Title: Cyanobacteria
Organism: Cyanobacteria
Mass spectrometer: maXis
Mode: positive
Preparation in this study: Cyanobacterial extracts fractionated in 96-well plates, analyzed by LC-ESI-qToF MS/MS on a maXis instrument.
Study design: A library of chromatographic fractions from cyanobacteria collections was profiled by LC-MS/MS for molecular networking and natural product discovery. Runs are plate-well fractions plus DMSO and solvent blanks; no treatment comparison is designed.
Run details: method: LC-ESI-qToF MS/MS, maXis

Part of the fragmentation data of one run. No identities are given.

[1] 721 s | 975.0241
over 50%: m/z 227.0044
15 to 50%: m/z 363.0102 / 703.0325 / 309.2019 / 685.6030 / 159.0007 / 686.6105
up to 15%: m/z 771.0350 / 108.9548 / 295.0051

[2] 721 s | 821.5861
over 50%: m/z 685.5992 / 686.5984
15 to 50%: m/z 227.0042 / 161.1440
up to 15%: m/z 159.0030 / 687.6111 / 688.6306 / 163.1609 / 488.9608 / 409.3222

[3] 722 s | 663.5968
over 50%: m/z 661.6241
15 to 50%: m/z 495.3861 / 439.3109 / 607.5323 / 363.0117 / 551.4714 / 496.3882
up to 15%: m/z 227.0098 / 383.2349 / 440.3150

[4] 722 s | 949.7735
over 50%: m/z 565.4148
15 to 50%: m/z 566.4211 / 535.3969 / 507.3919 / 652.4442 / 845.7684
up to 15%: m/z 536.4032 / 844.7691 / 567.4221 / 609.0263

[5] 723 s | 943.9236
over 50%: m/z 940.9147 / 565.4180 / 227.0048 / 277.2413
15 to 50%: m/z 566.4227 / 941.9202 / 535.4037 / 503.3670 / 845.7629 / 278.2443

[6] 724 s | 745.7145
over 50%: m/z 709.5568 / 251.1508 / 633.5823 / 742.7088 / 227.0047
15 to 50%: m/z 269.1676 / 710.5560 / 635.5946 / 262.2071 / 575.4995

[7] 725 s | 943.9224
over 50%: m/z 565.4188
15 to 50%: m/z 535.3975 / 940.9182 / 941.9130 / 845.7688 / 507.3961 / 564.4033 / 566.4165 / 277.2447 / 431.0266

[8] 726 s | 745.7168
over 50%: m/z 709.7257 / 251.2090 / 633.7333 / 521.5557
15 to 50%: m/z 269.2287 / 634.7589 / 688.8174 / 522.5626 / 227.0583 / 523.5611

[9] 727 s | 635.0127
over 50%: m/z 363.0994 / 227.0592 / 431.1214
15 to 50%: m/z 499.1396 / 159.0396
up to 15%: m/z 432.1277 / 567.1634 / 364.1059 / 173.2036 / 226.8105

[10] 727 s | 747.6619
over 50%: m/z 745.9166 / 251.2109 / 709.7228
15 to 50%: m/z 633.7350 / 227.0584 / 711.7260 / 634.7478 / 710.7310 / 521.5601 / 744.8981

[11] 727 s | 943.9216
over 50%: m/z 565.5529
15 to 50%: m/z 535.5255 / 566.5577
up to 15%: m/z 652.5999 / 942.1427 / 479.4725 / 503.4834 / 227.0590 / 941.1363 / 845.9606

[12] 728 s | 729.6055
over 50%: m/z 685.7656 / 686.7693
15 to 50%: m/z 687.7713
up to 15%: m/z 688.7878 / 727.8489 / 227.0607 / 431.1237 / 363.0981 / 703.7905

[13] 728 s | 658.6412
over 50%: m/z 225.1818 / 601.7362 / 489.5520 / 656.7967 / 207.1642 / 549.6065
15 to 50%: m/z 377.3657 / 227.0620 / 602.7418 / 495.4994

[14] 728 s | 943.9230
over 50%: m/z 565.5509
15 to 50%: m/z 535.5262 / 566.5585 / 564.5468 / 941.1357 / 593.5574 / 942.1337 / 227.0576 / 479.4739
up to 15%: m/z 845.9641

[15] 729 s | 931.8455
over 50%: m/z 227.0604 / 503.4852 / 693.6263
15 to 50%: m/z 929.1214 / 504.4873 / 929.0314 / 607.5443 / 930.0792 / 287.2215 / 567.5245

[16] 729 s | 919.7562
over 50%: m/z 918.0240 / 591.5448 / 227.0621
15 to 50%: m/z 592.5451 / 579.5522 / 504.4957 / 159.0383 / 832.9493 / 607.5481 / 677.6149

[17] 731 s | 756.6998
over 50%: m/z 320.3012 / 697.8489 / 696.8512 / 685.7629 / 698.8668 / 227.0582 / 584.6794 / 585.6873
15 to 50%: m/z 246.2603 / 360.3076

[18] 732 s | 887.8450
over 50%: m/z 227.0630 / 885.9839 / 607.5537
15 to 50%: m/z 775.9100 / 886.0965 / 645.6951 / 591.5364 / 547.4943 / 608.5438 / 389.4741

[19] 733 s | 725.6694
over 50%: m/z 685.7661
15 to 50%: m/z 686.7682 / 687.7722
up to 15%: m/z 431.1184

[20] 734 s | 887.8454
over 50%: m/z 885.9890 / 227.0610 / 431.1192
15 to 50%: m/z 775.9031 / 547.4956 / 885.0473 / 607.5513 / 363.1039 / 295.0777 / 608.5461

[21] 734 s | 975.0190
over 50%: m/z 227.0603 / 703.2007 / 363.0994
15 to 50%: m/z 839.2438 / 431.1267 / 972.0276 / 499.1395 / 973.0236 / 973.1684 / 635.1932

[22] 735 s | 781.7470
over 50%: m/z 497.5458 / 227.0597 / 159.0391 / 498.5515 / 122.1499 / 778.9089 / 525.5962 / 779.8940 / 107.1215
15 to 50%: m/z 363.0992

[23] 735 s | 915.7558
over 50%: m/z 591.5441
15 to 50%: m/z 592.5480 / 677.6284 / 659.6074 / 832.9480 / 503.4832 / 901.9792 / 875.9924 / 531.4939 / 902.9889

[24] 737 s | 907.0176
over 50%: m/z 227.0609
15 to 50%: m/z 635.1824 / 431.1144 / 363.0969 / 905.0135 / 904.0002 / 629.5338 / 567.1664 / 159.0379 / 886.9783

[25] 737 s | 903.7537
over 50%: m/z 227.0594
15 to 50%: m/z 625.5662 / 885.9759 / 771.2220 / 565.5040 / 538.5182 / 431.1249 / 886.9740 / 537.5120 / 888.0007

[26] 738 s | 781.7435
over 50%: m/z 497.5487 / 525.5952
15 to 50%: m/z 686.7492 / 779.8881 / 405.1348 / 227.0596 / 525.9377 / 447.0969 / 123.1511 / 335.2828

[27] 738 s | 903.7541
over 50%: m/z 227.0602
15 to 50%: m/z 625.5628 / 771.2196 / 499.1470 / 159.0409 / 431.1183 / 567.1602 / 363.0985 / 566.5219 / 626.5679

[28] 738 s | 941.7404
over 50%: m/z 227.0590
15 to 50%: m/z 431.1186 / 699.6159 / 700.6187 / 881.0893 / 940.0109 / 832.0037 / 601.5114 / 639.5673 / 515.4977

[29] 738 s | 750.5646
over 50%: m/z 709.7230
15 to 50%: m/z 710.7231 / 227.0602 / 711.7184 / 693.6797 / 712.7283 / 431.1162 / 713.7252 / 584.6688
up to 15%: m/z 685.7636

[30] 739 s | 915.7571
over 50%: m/z 591.5431
15 to 50%: m/z 592.5464 / 677.6207 / 531.4954 / 832.9488 / 659.6013 / 503.4872 / 901.9849 / 566.5175 / 559.5025

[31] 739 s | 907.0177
over 50%: m/z 227.0591 / 903.9961
15 to 50%: m/z 363.1017 / 905.0122 / 635.1832 / 771.2249 / 431.1199 / 159.0402 / 538.5143 / 499.1420

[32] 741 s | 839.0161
over 50%: m/z 227.0589
15 to 50%: m/z 567.1614 / 431.1191 / 703.2015 / 159.0397
up to 15%: m/z 295.0783 / 363.0999 / 635.1899 / 499.1402 / 771.2311

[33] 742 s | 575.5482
over 50%: m/z 463.5260 / 573.6676 / 573.7260 / 464.5291
15 to 50%: m/z 572.7706 / 573.8097 / 352.3522 / 452.3011 / 351.3461 / 285.0273

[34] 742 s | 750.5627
over 50%: m/z 709.7150 / 710.7202
15 to 50%: m/z 711.7207 / 227.0566 / 685.7673 / 712.7294 / 747.9385
up to 15%: m/z 653.6171 / 431.1142 / 747.8561

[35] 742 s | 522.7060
over 50%: m/z 480.7455 / 520.8350 / 481.7423
15 to 50%: m/z 385.3399 / 182.9795 / 464.7519 / 300.2711 / 216.9315 / 383.1547 / 502.1618

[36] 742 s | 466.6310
over 50%: m/z 227.0615 / 431.1159
15 to 50%: m/z 258.1031 / 464.2532 / 219.1772 / 264.2281 / 237.2252 / 262.1548 / 373.2677 / 463.6958

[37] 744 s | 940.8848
over 50%: m/z 374.2439 / 226.9989 / 829.7916 / 626.9635 / 938.7606 / 277.2664 / 891.2166 / 938.9283 / 604.3947 / 216.1443

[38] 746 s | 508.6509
over 50%: m/z 439.3521 / 506.8063 / 367.8695 / 505.7538 / 452.9791 / 466.7224 / 492.7641
15 to 50%: m/z 505.8098 / 505.3622 / 453.7124

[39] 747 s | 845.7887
over 50%: m/z 279.2186 / 297.2367
15 to 50%: m/z 785.9593 / 280.2224 / 673.7836 / 261.2003 / 233.1944 / 251.2052 / 844.0014 / 298.2484

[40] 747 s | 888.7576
over 50%: m/z 591.5453 / 609.5604
15 to 50%: m/z 592.5515 / 559.5006 / 531.4909 / 608.5540 / 549.5127
up to 15%: m/z 610.5656 / 550.5176 / 560.5051

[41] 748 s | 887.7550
over 50%: m/z 591.5450 / 609.5623 / 592.5463
15 to 50%: m/z 559.5034 / 549.5118 / 608.5565 / 531.4953
up to 15%: m/z 869.9788 / 610.5655 / 548.5101

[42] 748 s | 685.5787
over 50%: m/z 227.0603 / 552.9171 / 290.8984 / 682.8005 / 136.1734 / 417.3618 / 573.4992 / 159.0398 / 408.3504 / 651.7343

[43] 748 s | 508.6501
over 50%: m/z 163.0741 / 506.7620 / 466.7201 / 491.6602 / 506.8041 / 460.7014 / 264.2580 / 344.2354 / 493.7722 / 292.9152

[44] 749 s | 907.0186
over 50%: m/z 227.0578 / 581.4954
15 to 50%: m/z 555.5023 / 631.5568 / 635.1786 / 537.4850 / 632.5573 / 771.2221 / 569.5250 / 363.0976

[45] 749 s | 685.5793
over 50%: m/z 683.9456 / 499.1377 / 683.7801 / 668.9214 / 647.4525 / 334.8383 / 447.1011 / 505.7071 / 535.2181 / 125.1559

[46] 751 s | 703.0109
over 50%: m/z 226.9971 / 431.0013
15 to 50%: m/z 158.9966 / 362.9986 / 567.0011 / 499.0010
up to 15%: m/z 399.9813 / 495.3554 / 700.6786 / 223.2090
